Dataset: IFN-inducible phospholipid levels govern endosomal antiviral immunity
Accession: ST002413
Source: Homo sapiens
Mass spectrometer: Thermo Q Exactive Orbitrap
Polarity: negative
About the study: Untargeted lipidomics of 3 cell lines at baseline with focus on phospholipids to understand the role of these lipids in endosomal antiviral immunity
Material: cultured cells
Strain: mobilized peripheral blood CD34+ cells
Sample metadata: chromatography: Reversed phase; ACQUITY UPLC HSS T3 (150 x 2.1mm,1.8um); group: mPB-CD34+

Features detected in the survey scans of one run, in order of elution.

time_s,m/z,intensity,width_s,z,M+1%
819,249.154,8.3e3,11,-,-
820,834.531,2.7e4,15,-,-
820,789.552,1.0e4,42,-,-
820,833.613,9.3e3,14,-,-
820,860.697,8.4e3,19,-,-
821,851.521,2.4e4,17,1,43
821,793.564,2.1e4,29,-,-
821,848.546,2.0e4,13,1,56
821,881.614,1.8e4,54,-,-
821,829.538,1.6e4,14,-,-
821,869.613,1.5e4,36,-,-
821,559.310,1.1e4,15,-,-
821,584.357,8.7e3,19,-,-
821,193.927,7.3e3,7,-,-
823,846.683,1.2e4,63,-,-
823,299.160,1.1e4,97,-,-
823,211.979,9.4e3,10,-,-
823,203.024,9.4e3,31,-,-
823,420.325,9.1e3,21,-,-
823,1002.812,8.9e3,13,-,-
823,483.330,8.5e3,13,-,-
823,257.926,7.4e3,13,-,-
824,835.534,1.4e4,15,-,-
824,279.967,7.5e3,17,-,-
826,996.670,1.0e4,21,-,-
826,266.152,7.8e3,6,-,-
827,248.961,9.0e3,21,-,-
827,208.950,8.2e3,11,-,-
827,197.963,7.7e3,18,-,-
828,782.610,1.3e4,70,-,-
828,223.935,1.2e4,176,-,-
828,474.340,1.0e4,6,-,-
828,717.574,7.7e3,18,-,-
830,868.611,2.2e4,43,-,-
830,709.565,1.6e4,47,-,-
830,774.547,1.3e4,7,-,-
830,267.198,9.5e3,50,-,-
830,385.173,7.4e3,8,-,-
830,187.134,6.9e3,13,-,-
831,537.324,1.0e4,59,-,-
831,250.146,6.5e3,11,-,-
833,615.541,1.0e4,46,-,-
833,208.940,9.1e3,53,-,-
833,988.797,8.7e3,33,-,-
833,332.272,8.2e3,14,-,-
834,1014.681,1.0e4,17,-,-
834,420.325,9.0e3,8,-,-
834,161.936,7.9e3,19,-,-
834,744.395,7.5e3,20,-,-
835,307.079,9.9e3,11,-,-
835,521.329,8.3e3,11,-,-
837,921.718,2.3e4,191,-,-
837,810.531,1.4e4,28,1,80
837,178.880,1.3e4,86,-,-
837,797.513,1.1e4,59,-,-
837,353.202,9.6e3,26,-,-
837,151.087,9.2e3,10,-,-
837,759.502,8.7e3,17,-,-
837,433.257,8.5e3,36,-,-
837,454.107,7.5e3,15,-,-
837,366.145,7.4e3,13,-,-
838,694.638,3.1e4,10,1,49
838,708.655,1.4e4,10,-,-
838,724.531,8.9e3,18,-,-
838,465.130,8.9e3,38,-,-
838,417.184,8.5e3,29,-,-
838,491.321,8.3e3,8,-,-
838,938.635,8.3e3,17,-,-
838,151.040,7.7e3,28,-,-
840,711.629,3.3e4,13,1,63
840,455.252,9.5e3,92,-,-
840,1479.988,8.2e3,15,-,-
840,161.885,7.9e3,24,-,-
840,784.515,7.6e3,11,-,-
841,824.548,1.1e4,25,-,-
842,669.571,1.7e4,10,-,-
842,793.560,1.3e4,8,-,-
842,197.118,1.0e4,43,-,-
842,179.071,9.6e3,86,-,-
844,519.178,1.3e4,203,-,-
844,211.171,8.8e3,33,-,-
845,872.566,1.0e4,18,-,-
845,762.477,9.5e3,29,-,-
845,527.292,8.3e3,46,-,-
847,845.616,2.4e4,32,-,-
847,451.454,2.4e4,14,-,-
847,912.599,1.2e4,22,-,-
847,827.520,1.1e4,19,-,-
847,797.514,1.0e4,74,-,-
847,249.154,9.5e3,19,-,-
847,200.174,7.3e3,11,-,-
847,173.082,6.9e3,21,-,-
848,781.571,2.7e4,248,-,-
848,154.050,1.1e4,78,-,-
848,848.589,1.0e4,28,-,-
848,422.082,8.8e3,33,-,-
849,359.085,2.3e4,307,-,-
849,779.567,1.7e4,28,-,-
849,887.586,9.3e3,19,-,-
851,821.568,3.2e4,32,1,47
